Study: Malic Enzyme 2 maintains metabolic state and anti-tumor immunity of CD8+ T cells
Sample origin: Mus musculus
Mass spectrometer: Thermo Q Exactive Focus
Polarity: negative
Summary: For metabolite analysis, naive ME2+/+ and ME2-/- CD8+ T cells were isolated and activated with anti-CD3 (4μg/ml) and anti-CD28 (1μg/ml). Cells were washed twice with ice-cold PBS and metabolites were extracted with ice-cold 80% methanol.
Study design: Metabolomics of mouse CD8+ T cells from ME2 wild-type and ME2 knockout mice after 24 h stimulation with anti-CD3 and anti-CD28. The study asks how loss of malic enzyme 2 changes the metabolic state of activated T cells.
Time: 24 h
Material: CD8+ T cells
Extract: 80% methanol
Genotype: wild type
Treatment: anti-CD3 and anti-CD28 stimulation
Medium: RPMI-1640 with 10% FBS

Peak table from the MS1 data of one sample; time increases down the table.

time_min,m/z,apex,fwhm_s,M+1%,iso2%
2.70,501.217,1.6e5,8,-,-
2.70,270.026,1.5e5,30,-,-
2.71,157.124,1.6e6,10,-,-
2.71,165.041,9.8e5,5,-,-
2.71,317.082,6.9e5,6,28,-
2.71,269.213,5.9e5,18,26,-
2.71,166.041,1.4e5,6,-,-
2.73,129.056,1.2e6,25,-,-
2.73,221.082,5.5e5,5,-,-
2.73,149.010,2.3e5,25,-,-
2.73,265.158,1.4e5,16,-,-
2.74,121.030,1.0e6,47,-,-
2.74,73.030,9.8e5,12,-,-
2.74,218.048,4.5e5,6,-,-
2.74,185.155,4.2e5,22,-,-
2.74,437.104,2.2e5,7,-,-
2.74,661.418,1.5e5,9,-,-
2.74,298.247,1.4e5,13,-,-
2.76,106.041,9.4e5,5,-,-
2.76,438.027,7.1e5,16,23,-
2.76,241.039,3.2e5,24,-,-
2.76,225.008,2.3e5,5,-,-
2.76,523.005,2.1e5,16,-,-
2.76,284.224,1.6e5,5,-,-
2.76,212.166,1.5e5,5,-,-
2.78,375.032,5.6e5,16,24,-
2.78,215.838,3.2e5,29,-,-
2.78,92.026,3.0e5,6,-,-
2.78,91.022,2.6e5,12,-,-
2.78,107.025,2.6e5,25,-,-
2.78,239.067,2.5e5,5,-,-
2.78,177.092,2.4e5,11,-,-
2.78,95.025,2.0e5,47,-,-
2.78,705.444,1.9e5,6,-,-
2.79,121.030,1.8e6,5,6,-
2.79,171.139,1.8e6,5,13,-
2.79,135.045,4.0e5,6,-,-
2.79,314.026,3.0e5,18,-,-
2.79,187.007,2.9e5,15,-,-
2.79,223.035,2.6e5,21,-,-
2.79,252.931,1.5e5,21,-,-
2.79,130.041,1.4e5,27,-,-
2.81,179.038,2.6e5,14,-,-
2.81,146.025,1.4e5,55,-,-
2.82,213.056,1.3e6,6,17,-
2.82,749.471,2.0e5,5,-,-
2.84,299.260,4.5e5,16,-,-
2.85,209.155,2.3e5,5,-,-
2.85,283.275,1.7e5,9,-,-
2.85,243.054,1.4e5,18,-,-
2.85,283.257,1.4e5,9,-,-
2.87,793.497,1.6e5,9,-,-
2.88,333.078,7.3e5,5,-,-
2.88,180.034,1.5e5,17,-,-
2.90,271.228,8.0e5,10,16,-
2.90,78.919,7.0e5,15,-,-
2.90,365.118,1.8e5,13,-,-
2.90,146.961,1.6e5,29,-,-
2.90,273.030,1.5e5,13,-,-
2.90,837.523,1.5e5,9,-,-
2.90,211.883,1.4e5,12,-,-
2.91,80.917,7.6e5,15,-,-
2.91,353.197,4.6e5,9,-,-
2.91,669.459,2.7e5,5,-,-
2.91,223.022,2.3e5,24,-,-
2.91,163.897,1.9e5,8,-,-
2.91,235.171,1.4e5,19,-,-
2.93,74.007,1.8e6,9,-,-
2.93,417.075,3.4e5,5,-,-
2.93,221.119,3.4e5,7,-,-
2.93,165.895,2.0e5,7,-,-
2.93,239.068,1.8e5,18,-,-
2.93,434.044,1.4e5,5,-,-
2.94,418.070,1.5e6,6,16,-
2.94,396.088,1.1e6,6,19,-
2.94,415.095,6.8e5,7,27,-
2.94,355.074,6.0e5,6,-,-
2.94,213.056,4.4e5,5,-,-
2.94,158.061,3.5e5,12,-,-
2.94,171.060,3.3e5,6,-,-
2.94,503.048,3.0e5,5,-,-
2.94,279.922,2.9e5,30,-,-
2.94,588.025,2.5e5,5,-,-
2.94,667.192,2.4e5,5,-,-
2.96,163.077,9.7e5,9,14,-
2.96,353.055,3.0e5,7,-,-
2.96,167.144,2.2e5,27,-,-
2.96,509.289,1.8e5,5,-,-
2.96,227.166,1.8e5,15,-,-
2.96,71.991,1.5e5,6,-,-
2.96,80.965,1.5e5,33,-,-
2.96,243.197,1.4e5,5,-,-
2.97,483.275,3.6e5,5,-,-
2.97,375.291,1.9e5,5,-,-
2.97,391.051,1.4e5,5,-,-
2.99,255.114,8.9e5,7,18,-
2.99,313.239,3.3e5,8,-,-
2.99,133.992,2.3e5,15,-,-
2.99,214.145,2.3e5,5,-,-
2.99,248.080,2.2e5,14,-,-
2.99,335.098,1.6e5,6,-,-
3.00,106.041,5.1e5,5,-,-
3.00,315.255,4.7e5,5,-,-
3.00,432.313,3.6e5,4,-,-
3.00,285.208,3.5e5,5,-,-
3.00,253.145,3.3e5,5,-,-
3.00,199.134,2.4e5,8,-,-
3.00,213.150,2.2e5,9,-,-
3.00,748.531,1.6e5,5,-,-
3.00,431.318,1.6e5,4,-,-
3.00,273.034,1.4e5,7,-,-
3.02,270.208,1.3e6,5,19,-
3.02,916.609,1.2e6,5,58,28
3.02,213.026,1.1e6,5,-,-
3.02,892.609,1.1e6,6,62,27
3.02,129.092,7.5e5,6,-,-
3.02,766.541,7.3e5,6,43,-
3.02,764.525,7.1e5,5,44,-
3.02,762.509,6.8e5,5,53,-
3.02,738.510,6.4e5,5,46,-
3.02,746.515,4.6e5,5,43,-
3.02,914.594,4.2e5,6,68,-
3.02,722.514,4.2e5,5,-,-
3.02,862.562,4.0e5,5,38,-
3.02,912.578,3.4e5,4,-,-
3.02,293.176,3.4e5,12,-,-
3.02,788.525,3.4e5,5,55,-
3.02,256.192,3.1e5,7,-,-
3.02,185.119,3.0e5,6,-,-
3.02,144.046,3.0e5,58,-,-
3.02,786.510,2.8e5,5,-,-
3.02,433.333,2.6e5,5,-,-
3.02,149.061,2.4e5,9,-,-
3.02,854.592,2.4e5,6,48,-
3.02,850.599,2.3e5,6,-,-
3.02,233.093,2.3e5,6,-,-
3.02,239.068,2.1e5,5,-,-
3.02,389.116,2.0e5,6,-,-
3.02,84.009,1.8e5,6,-,-
3.02,241.051,1.8e5,7,-,-
3.02,311.223,1.8e5,6,-,-
3.02,287.223,1.7e5,6,-,-
3.02,940.608,1.7e5,5,-,-
3.02,944.640,1.5e5,5,-,-
3.02,183.103,1.4e5,11,-,-
3.02,241.145,1.4e5,5,-,-
3.02,201.114,1.4e5,6,-,-
3.02,163.040,1.3e5,8,-,-
3.02,176.072,1.3e5,10,-,-
3.03,816.578,1.9e6,6,42,30
3.03,838.562,1.9e6,5,53,-
3.03,890.593,1.4e6,5,57,-
3.03,790.562,1.3e6,6,51,17
3.03,171.103,1.1e6,9,9,-
3.03,812.546,1.0e6,5,47,-
3.03,115.077,9.2e5,10,-,-
3.03,229.135,9.0e5,7,16,-
3.03,842.556,7.7e5,6,58,-
3.03,814.562,7.5e5,6,45,-
3.03,888.578,7.5e5,5,-,-
3.03,788.546,6.0e5,6,48,38
3.03,265.075,5.3e5,6,-,-
3.03,74.991,4.8e5,12,-,-
3.03,826.562,4.7e5,6,59,-
3.03,267.091,4.3e5,5,-,-
3.03,348.276,4.1e5,4,-,-
3.03,762.531,3.5e5,6,-,-
3.03,852.578,3.4e5,6,-,-
3.03,852.614,3.3e5,6,63,-
3.03,93.398,3.3e5,6,-,-
3.03,826.598,2.8e5,6,71,-
3.03,329.234,2.8e5,5,-,-
3.03,211.011,2.8e5,5,-,-
3.03,770.535,2.7e5,5,-,-
3.03,376.308,2.6e5,5,-,-
3.03,369.193,2.2e5,5,-,-
3.03,96.288,1.7e5,6,-,-
3.03,867.557,1.7e5,6,-,-
3.03,215.166,1.6e5,4,-,-
3.03,742.541,1.5e5,6,-,-
3.03,93.509,1.5e5,5,-,-
3.03,187.134,1.5e5,8,-,-
3.03,824.583,1.3e5,4,-,-
3.05,868.572,4.8e5,6,-,-
3.05,87.045,3.4e5,38,-,-
3.05,528.274,3.0e5,5,-,-
3.05,85.030,2.9e5,27,-,-
3.05,764.546,2.7e5,6,38,-
3.05,892.571,1.8e5,4,-,-
3.05,721.483,1.7e5,6,62,-
3.05,780.557,1.7e5,6,-,-
3.05,552.274,1.6e5,5,-,-
3.06,116.907,2.4e6,23,-,-
3.06,175.116,4.3e5,10,-,-
3.06,492.347,2.7e5,7,-,-
3.08,464.316,2.0e6,6,26,-
3.08,370.109,4.6e5,7,-,-
3.08,759.567,4.5e5,5,44,-
3.08,462.300,3.7e5,5,31,-
3.09,391.286,1.3e6,6,31,-
3.09,106.041,1.1e6,7,-,-
3.09,619.290,8.1e5,5,27,-
3.09,524.279,4.4e5,6,27,-
3.09,109.041,3.8e5,20,-,-
3.09,264.158,2.6e5,5,-,-
3.09,75.009,2.4e5,38,-,-
3.09,526.167,2.4e5,6,-,-
3.09,526.295,2.2e5,5,-,-
3.09,351.103,2.0e5,12,-,-
3.09,97.041,1.9e5,9,-,-
3.09,761.583,1.8e5,6,56,-
3.09,120.020,1.4e5,25,-,-
3.09,610.411,1.4e5,4,-,-
3.11,448.308,2.0e6,5,34,-
3.11,500.279,9.7e5,5,24,-
3.11,209.046,4.1e5,10,-,-
3.11,599.322,3.6e5,4,-,-
3.11,279.081,3.1e5,4,-,-
3.11,630.379,3.0e5,5,-,-
3.11,463.284,3.0e5,4,-,-
3.11,466.331,2.8e5,5,-,-
3.11,628.363,2.6e5,5,-,-
3.11,502.294,2.3e5,5,-,-
3.11,538.352,1.9e5,4,-,-
3.11,514.285,1.9e5,5,-,-
3.11,562.314,1.8e5,5,-,-
3.11,534.358,1.5e5,4,-,-
3.11,565.288,1.4e5,4,-,-
3.12,508.342,2.2e6,5,30,-
3.12,478.295,1.6e6,5,27,-
3.12,506.326,8.7e5,5,29,-
3.12,584.358,8.0e5,5,13,-
3.12,228.161,7.9e5,5,-,-
3.12,602.348,6.1e5,5,29,-
3.12,568.363,5.8e5,5,35,-
3.12,437.268,5.7e5,5,-,-
3.12,438.300,5.4e5,5,-,-
3.12,101.061,5.2e5,27,-,-
3.12,606.379,5.1e5,5,38,-
3.12,192.067,4.7e5,5,-,-
3.12,608.395,4.6e5,5,31,-
3.12,604.364,3.2e5,5,-,-
3.12,494.326,2.9e5,5,-,-
3.12,528.311,2.8e5,7,-,-
3.12,504.310,2.4e5,6,-,-
3.12,585.353,2.4e5,4,-,-
3.12,522.357,2.3e5,4,-,-
3.12,476.279,2.2e5,5,-,-
3.12,466.295,2.2e5,5,-,-
3.12,566.384,2.0e5,5,-,-
3.12,566.347,1.9e5,4,-,-
3.12,74.025,1.4e5,33,-,-
3.12,626.348,1.4e5,5,-,-
3.12,558.335,1.4e5,5,-,-
3.14,556.327,8.6e5,4,-,-
3.14,108.996,6.1e5,23,-,-
3.14,409.237,5.8e5,5,-,-
3.14,540.332,4.5e5,5,-,-
3.14,435.253,4.2e5,5,-,-
3.14,578.348,3.6e5,4,-,-
3.14,557.322,2.6e5,5,-,-
3.14,540.368,2.5e5,4,-,-
3.14,636.351,2.5e5,3,-,-
3.14,239.063,1.9e5,6,-,-
3.14,178.984,1.4e5,21,-,-
3.15,154.948,4.4e5,25,-,-
3.15,134.973,3.9e5,21,-,-
3.15,552.332,2.8e5,4,-,-
3.15,194.940,1.9e5,19,-,-
3.15,297.135,1.7e5,7,-,-
3.15,500.470,1.5e5,4,-,-
3.15,345.240,1.3e5,5,-,-
3.19,126.905,2.1e6,20,-,-
3.20,73.030,1.7e6,46,-,-
3.20,422.328,6.0e5,5,26,-
3.20,221.031,1.9e5,23,-,-
3.20,198.966,1.8e5,19,-,-
3.22,172.958,1.1e6,26,-,-
3.22,176.984,9.9e5,21,-,-
3.22,159.010,3.2e5,20,-,-
3.22,207.945,2.2e5,14,-,-
3.22,173.958,1.5e5,21,-,-
3.23,201.020,3.7e5,26,-,-
3.23,179.038,2.6e5,38,-,-
3.23,337.908,1.5e5,10,-,-
3.25,292.923,2.4e5,13,-,-
3.25,231.944,1.3e5,9,-,-
3.26,247.938,1.3e5,13,-,-
3.28,106.041,7.6e5,4,-,-
3.28,264.552,3.8e5,6,23,-
3.28,252.931,2.1e5,13,-,-
3.29,530.111,2.3e6,5,24,11
3.29,454.112,1.2e6,6,25,9
3.29,376.135,2.2e5,6,-,-
3.29,552.093,2.0e5,6,36,-
3.29,254.961,1.9e5,21,-,-
3.31,228.932,3.4e5,12,-,-
3.31,157.087,1.7e5,52,-,-
3.31,102.056,1.7e5,45,-,-
3.32,99.006,5.8e5,24,-,-
3.32,155.002,4.4e5,80,-,-
3.32,156.991,3.0e5,28,-,-
3.32,130.088,2.7e5,43,-,-
3.32,162.960,2.6e5,15,-,-
3.32,204.971,2.4e5,14,-,-
3.32,181.010,2.0e5,16,-,-
3.32,188.940,2.0e5,14,-,-
3.32,189.008,1.8e5,16,-,-
3.32,313.910,1.8e5,13,-,-
3.32,358.895,1.5e5,13,-,-
3.32,236.993,1.4e5,16,-,-
3.34,201.026,9.9e5,11,8,17
3.34,174.993,5.1e5,15,-,-
3.34,248.080,1.5e5,16,-,-
3.34,202.988,1.4e5,13,-,-
3.34,202.027,1.3e5,9,-,-
3.35,116.072,1.8e5,35,-,-
3.37,127.001,4.1e5,21,-,-
3.37,265.904,1.5e5,9,-,-
3.37,101.025,1.3e5,42,-,-
3.37,246.898,1.3e5,6,-,-
3.38,180.927,1.8e5,7,-,-
3.40,119.947,1.2e6,5,-,-
3.40,94.925,4.6e5,4,-,-
3.41,176.976,2.0e5,10,-,-
3.41,152.939,1.4e5,11,-,-
3.41,198.893,1.4e5,7,-,-
3.43,125.901,1.5e5,33,-,-
3.45,171.139,8.0e5,33,-,-
3.46,134.895,7.2e5,6,-,-
3.48,391.286,1.7e5,6,-,-
3.48,297.817,1.3e5,9,-,-
3.49,295.820,3.0e5,8,-,-
3.49,480.311,2.6e5,5,23,-
3.49,74.007,1.6e5,6,-,-
3.51,192.049,2.1e6,6,10,5
3.51,333.092,1.3e6,8,-,-
3.51,134.895,9.6e5,5,-,-
3.51,225.927,6.5e5,8,-,-
3.51,289.102,6.1e5,7,20,-
3.51,96.922,4.6e5,6,-,-
3.51,123.902,3.2e5,44,-,-
3.51,498.291,3.0e5,6,-,-
3.51,293.823,2.3e5,8,-,-
3.51,481.053,1.7e5,5,-,-
3.51,391.051,1.6e5,6,-,-
3.51,177.906,1.5e5,9,-,-
3.51,582.379,1.4e5,6,-,-
3.52,106.041,1.8e6,4,-,-
3.52,210.950,1.6e6,9,17,-
3.52,136.892,3.0e5,14,-,-
3.52,132.057,2.3e5,6,-,-
3.52,91.030,2.2e5,5,-,-
3.52,130.992,2.0e5,13,-,-
3.52,396.088,2.0e5,6,-,-
3.52,167.837,1.9e5,11,-,-
3.52,169.834,1.5e5,12,-,-
3.52,158.871,1.4e5,17,-,-
3.52,118.970,1.3e5,22,-,-
3.54,119.947,1.9e6,9,-,-
3.54,121.944,7.1e5,13,-,-
3.54,96.970,3.2e5,70,-,-
3.54,198.908,2.2e5,8,-,-
3.54,328.757,1.5e5,8,-,-
3.55,152.884,3.1e5,16,-,-
3.55,212.840,2.0e5,8,-,-
3.55,255.114,1.8e5,6,-,-
3.55,286.772,1.4e5,9,-,-
3.57,307.113,1.8e6,6,14,4
3.57,73.030,1.2e6,47,-,-
3.57,94.981,1.2e6,7,-,-
3.57,266.804,5.9e5,8,-,-
3.57,270.798,5.7e5,9,-,-
3.57,210.843,3.6e5,9,-,-
3.57,229.135,2.9e5,6,-,-
3.57,171.889,2.9e5,8,-,-
3.57,343.090,2.2e5,5,-,-
3.57,284.775,2.1e5,8,-,-
3.57,326.760,2.0e5,7,-,-
3.57,173.886,2.0e5,8,-,-
3.57,272.795,1.9e5,9,-,-
3.58,454.112,1.2e6,8,25,-
3.58,268.801,9.1e5,9,-,-
3.58,121.030,6.9e5,7,-,-
3.58,116.973,4.2e5,19,-,-
3.58,448.308,3.9e5,5,31,-
3.58,150.887,3.0e5,16,-,-
3.58,208.846,2.9e5,9,-,-
3.58,192.959,2.4e5,11,-,-
3.58,391.286,2.1e5,4,-,-
3.58,176.039,1.7e5,9,-,-
3.58,186.925,1.5e5,8,-,-
3.58,262.784,1.5e5,7,-,-
3.60,192.067,4.5e5,9,11,-
3.60,531.114,3.5e5,7,14,12
3.60,155.911,3.3e5,7,-,-
3.60,178.051,2.4e5,29,-,-
3.61,144.870,3.7e5,10,-,-
3.61,146.867,3.7e5,9,-,-
3.61,72.943,2.9e5,4,-,-
